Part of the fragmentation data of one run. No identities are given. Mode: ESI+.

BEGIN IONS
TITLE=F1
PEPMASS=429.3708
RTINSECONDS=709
86.095 48
109.098 52
111.120 48
121.103 48
135.117 56
141.166 42
145.081 58
149.092 52
157.101 86
163.112 48
164.115 52
165.088 38
173.133 56
177.161 40
199.003 56
201.165 48
214.983 66
241.275 76
259.204 50
275.111 44
276.195 52
287.262 44
296.778 44
305.175 50
314.054 44
333.298 40
341.284 40
369.311 50
393.347 100
406.240 56
411.361 128
412.352 90
420.668 44
427.246 62
427.302 76
429.369 999
END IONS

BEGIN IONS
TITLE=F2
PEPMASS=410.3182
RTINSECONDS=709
81.072 161
95.088 174
97.030 155
105.042 180
115.054 199
119.083 161
121.098 124
122.073 118
122.961 149
123.111 236
135.077 143
135.110 130
137.134 124
143.082 199
150.069 385
151.073 999
151.184 155
152.089 310
163.070 168
173.127 136
184.071 124
189.083 211
189.128 149
189.162 223
191.107 360
191.178 478
195.176 136
215.147 161
218.135 403
229.124 217
285.119 143
291.066 130
355.303 136
367.248 143
394.374 149
408.313 180
END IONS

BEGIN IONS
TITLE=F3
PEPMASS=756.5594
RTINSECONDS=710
99.080 10
119.086 9
124.991 9
147.113 11
156.074 13
184.072 157
185.074 15
190.120 9
195.000 10
238.220 11
269.227 12
277.202 9
287.254 9
288.234 9
307.269 11
322.138 10
338.888 10
340.847 9
353.294 10
374.301 11
393.300 10
412.287 10
429.277 11
489.756 10
585.523 9
594.510 15
619.497 10
631.955 12
649.193 16
654.196 9
688.295 10
708.529 10
753.469 11
753.561 20
754.470 10
756.557 999
END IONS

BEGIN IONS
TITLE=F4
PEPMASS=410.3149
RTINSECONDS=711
98.106 111
105.071 81
119.085 123
122.070 89
135.116 115
140.068 89
145.101 115
151.077 285
152.075 140
164.019 85
164.918 106
165.088 213
175.077 85
177.095 140
180.875 94
185.046 106
189.126 128
190.084 106
191.108 98
203.112 89
205.120 77
206.124 174
216.120 81
229.123 204
244.135 94
253.186 77
258.160 94
291.816 145
301.142 115
304.200 115
319.097 85
338.774 98
374.210 102
377.206 145
387.239 89
410.316 999
END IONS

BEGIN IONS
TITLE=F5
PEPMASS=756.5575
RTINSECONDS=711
81.030 16
124.998 22
184.072 255
185.073 15
195.002 17
211.141 13
274.258 12
292.297 11
305.062 12
308.299 15
336.260 13
337.268 15
362.255 15
382.165 16
395.758 15
397.398 12
434.191 11
451.263 13
461.337 13
502.348 18
503.326 17
577.014 12
586.400 14
606.363 15
629.480 13
649.402 12
657.304 16
726.572 15
733.438 12
752.079 17
753.462 23
753.536 22
754.045 15
754.208 12
756.560 999
END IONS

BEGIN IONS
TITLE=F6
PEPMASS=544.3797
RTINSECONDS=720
120.081 29
144.082 60
173.084 40
186.087 40
188.107 114
201.083 29
201.114 435
202.119 67
203.121 52
206.060 29
207.175 45
210.060 35
216.136 999
217.139 179
234.141 32
249.241 32
253.276 32
270.266 31
283.287 66
290.112 35
300.261 33
300.290 54
301.289 33
302.294 32
352.300 54
353.158 32
363.187 32
385.150 56
447.386 59
502.358 32
514.654 43
541.385 39
541.534 197
542.419 43
542.539 111
544.372 226
END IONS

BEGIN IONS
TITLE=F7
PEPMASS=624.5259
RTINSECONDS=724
85.103 35
93.070 35
95.086 57
109.100 101
121.100 35
123.116 91
125.100 35
133.103 56
137.095 48
137.132 58
139.112 77
150.134 45
151.106 42
151.144 95
165.129 57
177.164 91
179.141 37
182.165 43
183.147 43
185.159 44
193.156 63
197.154 43
209.152 40
243.205 79
261.221 171
279.228 339
280.240 59
307.259 197
325.215 42
325.270 999
326.275 230
371.283 36
581.474 37
621.503 91
622.034 37
622.518 57
END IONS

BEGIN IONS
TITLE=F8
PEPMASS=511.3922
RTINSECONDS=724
107.050 85
127.060 97
132.103 178
142.907 110
142.938 85
184.896 97
187.144 97
188.072 106
228.023 80
292.298 106
294.315 97
320.930 110
326.320 80
327.150 85
351.111 135
351.254 110
352.297 372
353.308 106
377.276 85
383.092 102
384.062 76
406.296 110
413.259 110
436.151 119
463.225 110
475.298 85
492.548 85
494.458 144
508.244 80
508.491 161
508.538 241
509.154 93
509.318 999
509.502 97
509.884 102
511.392 914
END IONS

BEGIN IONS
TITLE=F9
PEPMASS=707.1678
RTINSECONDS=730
107.088 54
115.085 48
149.043 67
167.057 63
183.115 51
184.068 73
207.101 56
209.008 50
223.061 108
225.038 67
225.067 61
249.988 57
271.985 56
277.217 51
285.010 51
299.055 44
300.059 101
355.058 70
357.070 63
361.019 77
362.025 73
371.100 56
373.102 56
374.122 48
431.086 85
446.131 53
447.129 76
480.304 53
495.266 95
566.593 45
701.905 48
703.949 48
704.453 47
704.544 80
705.477 64
707.169 999
END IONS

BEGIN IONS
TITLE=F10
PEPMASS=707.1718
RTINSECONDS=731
159.116 71
184.072 171
200.982 54
223.061 60
224.062 63
285.011 85
285.034 71
287.002 83
290.109 60
300.060 146
301.061 81
303.150 88
349.890 56
355.061 71
356.076 94
357.062 92
360.028 88
371.094 196
373.098 100
391.102 83
446.131 61
447.115 63
495.254 69
496.266 102
551.316 58
560.245 56
598.005 65
607.384 69
663.448 69
664.383 61
703.538 67
704.750 67
705.459 75
705.526 94
705.597 81
707.169 999
END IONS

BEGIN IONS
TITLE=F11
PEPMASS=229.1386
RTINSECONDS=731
119.975 112
121.972 115
148.082 50
158.097 119
184.890 50
186.980 76
204.102 61
225.918 47
229.139 999
END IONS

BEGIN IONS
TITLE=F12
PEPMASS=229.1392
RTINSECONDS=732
119.971 93
148.966 84
149.071 98
170.974 111
181.975 111
187.087 120
189.076 71
204.101 164
229.141 999
END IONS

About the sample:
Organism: Mus musculus
Acquired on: maXis
Preparation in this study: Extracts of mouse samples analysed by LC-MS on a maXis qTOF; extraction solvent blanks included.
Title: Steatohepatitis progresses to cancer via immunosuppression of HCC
